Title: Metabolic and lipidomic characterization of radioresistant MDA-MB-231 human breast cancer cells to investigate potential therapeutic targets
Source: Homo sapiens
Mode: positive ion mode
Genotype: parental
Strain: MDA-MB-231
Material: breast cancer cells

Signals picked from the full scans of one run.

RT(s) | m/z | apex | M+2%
23 | 630.6 | 1.2e4 | -
23 | 722.2 | 1.2e4 | -
23 | 1086.7 | 1.2e4 | -
23 | 1056.2 | 1.2e4 | -
23 | 904.7 | 1.2e4 | -
23 | 1086.3 | 1.1e4 | -
23 | 1018.7 | 9.8e3 | -
23 | 975.9 | 9.5e3 | -
23 | 816.6 | 2.1e4 | -
23 | 607.3 | 1.8e4 | -
23 | 826.1 | 1.7e4 | -
23 | 1034.9 | 1.7e4 | -
23 | 633.1 | 1.6e4 | -
23 | 629.1 | 1.5e4 | -
23 | 749.3 | 1.4e4 | -
23 | 767.5 | 1.3e4 | -
23 | 684.0 | 1.3e4 | -
23 | 1070.3 | 1.2e4 | -
23 | 1084.4 | 1.2e4 | -
23 | 680.8 | 1.2e4 | -
23 | 1031.0 | 1.1e4 | -
23 | 933.0 | 1.1e4 | -
23 | 1157.5 | 1.1e4 | -
23 | 839.3 | 9.8e3 | -
23 | 1007.8 | 9.6e3 | -
23 | 986.5 | 2.0e4 | -
23 | 532.0 | 2.0e4 | -
23 | 813.5 | 1.7e4 | -
23 | 1020.9 | 1.5e4 | -
23 | 1169.5 | 1.4e4 | -
23 | 848.2 | 1.3e4 | -
23 | 533.2 | 1.3e4 | -
23 | 1045.3 | 1.2e4 | -
23 | 827.8 | 1.1e4 | -
23 | 999.0 | 1.1e4 | -
23 | 1059.3 | 1.1e4 | -
23 | 722.6 | 1.0e4 | -
23 | 730.2 | 9.9e3 | -
23 | 1030.2 | 9.8e3 | -
23 | 576.9 | 2.0e4 | -
23 | 986.2 | 1.8e4 | -
23 | 748.8 | 1.8e4 | -
23 | 812.3 | 1.8e4 | -
23 | 580.6 | 1.6e4 | -
23 | 585.6 | 1.5e4 | -
23 | 707.6 | 1.5e4 | -
23 | 639.8 | 1.5e4 | -
23 | 764.3 | 1.5e4 | -
23 | 645.0 | 1.3e4 | -
23 | 1067.8 | 1.3e4 | -
23 | 702.3 | 1.2e4 | -
23 | 943.7 | 9.5e3 | -
23 | 627.1 | 2.0e4 | -
23 | 704.6 | 1.7e4 | -
23 | 1043.1 | 1.5e4 | -
23 | 960.7 | 1.4e4 | -
23 | 1056.6 | 1.3e4 | -
23 | 705.7 | 1.3e4 | -
23 | 1032.8 | 1.3e4 | -
23 | 745.5 | 1.1e4 | -
23 | 1058.4 | 1.0e4 | -
23 | 1007.0 | 9.6e3 | -
24 | 794.5 | 2.0e4 | -
24 | 735.6 | 1.7e4 | -
24 | 642.1 | 1.5e4 | -
24 | 811.4 | 1.4e4 | -
24 | 567.0 | 1.4e4 | -
24 | 1027.9 | 1.3e4 | -
24 | 750.4 | 1.3e4 | -
24 | 763.2 | 1.3e4 | -
24 | 509.5 | 1.2e4 | -
24 | 778.6 | 1.1e4 | -
24 | 1060.8 | 1.0e4 | -
24 | 1070.9 | 1.0e4 | -
24 | 604.9 | 9.8e3 | -
24 | 815.0 | 2.1e4 | -
24 | 627.0 | 2.0e4 | -
24 | 825.2 | 1.9e4 | -
24 | 834.6 | 1.9e4 | -
24 | 703.4 | 1.8e4 | -
24 | 1018.8 | 1.7e4 | -
24 | 687.1 | 1.6e4 | -
24 | 766.4 | 1.5e4 | -
24 | 623.6 | 1.4e4 | -
24 | 826.7 | 1.3e4 | -
24 | 848.7 | 1.2e4 | -
24 | 706.1 | 1.2e4 | -
24 | 957.8 | 1.1e4 | -
24 | 744.2 | 1.0e4 | -
24 | 1088.5 | 1.0e4 | -
24 | 1062.4 | 9.6e3 | -
24 | 817.6 | 2.0e4 | -
24 | 806.2 | 1.8e4 | -
24 | 1055.7 | 1.7e4 | -
24 | 797.1 | 1.5e4 | -
24 | 692.4 | 1.5e4 | -
24 | 830.5 | 1.5e4 | -
24 | 1029.2 | 1.4e4 | -
24 | 670.1 | 1.3e4 | -
24 | 792.7 | 1.2e4 | -
24 | 684.4 | 1.2e4 | -
24 | 770.5 | 1.2e4 | -
24 | 744.4 | 1.7e4 | -
24 | 943.9 | 1.6e4 | -
24 | 596.2 | 1.6e4 | -
24 | 797.5 | 1.5e4 | -
24 | 614.6 | 1.4e4 | -
24 | 837.1 | 1.4e4 | -
24 | 635.0 | 1.3e4 | -
24 | 1041.2 | 1.2e4 | -
24 | 1169.1 | 1.2e4 | -
24 | 975.5 | 1.2e4 | -
24 | 677.6 | 1.1e4 | -
24 | 810.5 | 2.1e4 | -
24 | 522.6 | 1.8e4 | -
24 | 797.5 | 1.8e4 | -
24 | 831.7 | 1.7e4 | -
24 | 986.5 | 1.7e4 | -
24 | 564.2 | 1.5e4 | -
24 | 812.9 | 1.3e4 | -
24 | 918.9 | 1.2e4 | -
24 | 637.1 | 1.1e4 | -
24 | 668.1 | 1.1e4 | -
24 | 1082.2 | 1.0e4 | -
24 | 933.8 | 9.7e3 | -
24 | 900.6 | 9.4e3 | -
24 | 1008.8 | 2.0e4 | -
24 | 805.6 | 1.9e4 | -
24 | 810.2 | 1.9e4 | -
24 | 815.7 | 1.8e4 | -
24 | 575.8 | 1.4e4 | -
24 | 606.4 | 1.2e4 | -
24 | 1058.6 | 1.2e4 | -
24 | 1065.1 | 1.2e4 | -
24 | 1155.9 | 1.2e4 | -
24 | 1131.6 | 1.1e4 | -
24 | 523.2 | 1.1e4 | -
24 | 1108.8 | 1.1e4 | -
24 | 658.6 | 1.0e4 | -
24 | 562.8 | 2.0e4 | -
24 | 639.2 | 1.8e4 | -
24 | 1155.4 | 1.8e4 | -
24 | 522.6 | 1.7e4 | -
24 | 598.7 | 1.5e4 | -
24 | 1025.8 | 1.3e4 | -
24 | 752.5 | 1.3e4 | -
24 | 827.3 | 1.3e4 | -
24 | 1054.3 | 1.3e4 | -
24 | 1038.5 | 1.2e4 | -
24 | 580.4 | 1.2e4 | -
24 | 841.7 | 1.1e4 | -
24 | 905.7 | 9.5e3 | -
24 | 1071.3 | 9.3e3 | -
24 | 748.6 | 2.0e4 | -
24 | 747.7 | 1.7e4 | -
24 | 770.5 | 1.5e4 | -
24 | 632.7 | 1.4e4 | -
24 | 795.1 | 1.3e4 | -
24 | 756.6 | 1.3e4 | -
24 | 672.1 | 1.2e4 | -
24 | 1044.9 | 1.1e4 | -
24 | 1090.4 | 1.1e4 | -
24 | 848.1 | 1.1e4 | -
25 | 641.1 | 2.0e4 | -
25 | 811.6 | 2.0e4 | -
25 | 1169.4 | 1.7e4 | -
25 | 776.0 | 1.6e4 | -
25 | 702.9 | 1.6e4 | -
25 | 1072.6 | 1.6e4 | -
25 | 825.7 | 1.4e4 | -
25 | 1008.5 | 1.4e4 | -
25 | 671.4 | 1.3e4 | -
25 | 1016.6 | 1.2e4 | -
25 | 647.4 | 1.2e4 | -
25 | 599.8 | 1.2e4 | -
25 | 596.9 | 1.2e4 | -
25 | 945.1 | 1.1e4 | -
25 | 1097.8 | 1.1e4 | -
25 | 842.7 | 1.1e4 | -
25 | 632.0 | 1.1e4 | -
25 | 960.3 | 1.0e4 | -
25 | 1073.9 | 9.7e3 | -
25 | 842.0 | 9.4e3 | -
25 | 1046.3 | 2.0e4 | -
25 | 1037.5 | 1.5e4 | -
25 | 1107.1 | 1.3e4 | -
25 | 1127.8 | 1.2e4 | -
25 | 983.6 | 1.1e4 | -
25 | 920.0 | 1.1e4 | -
25 | 846.6 | 9.4e3 | -
25 | 795.7 | 2.0e4 | -
25 | 825.0 | 1.9e4 | -
25 | 719.6 | 1.7e4 | -
25 | 623.0 | 1.7e4 | -
25 | 707.4 | 1.6e4 | -
25 | 504.5 | 1.5e4 | -
25 | 774.0 | 1.4e4 | -
25 | 679.3 | 1.4e4 | -
25 | 828.2 | 1.4e4 | -
25 | 586.2 | 1.3e4 | -
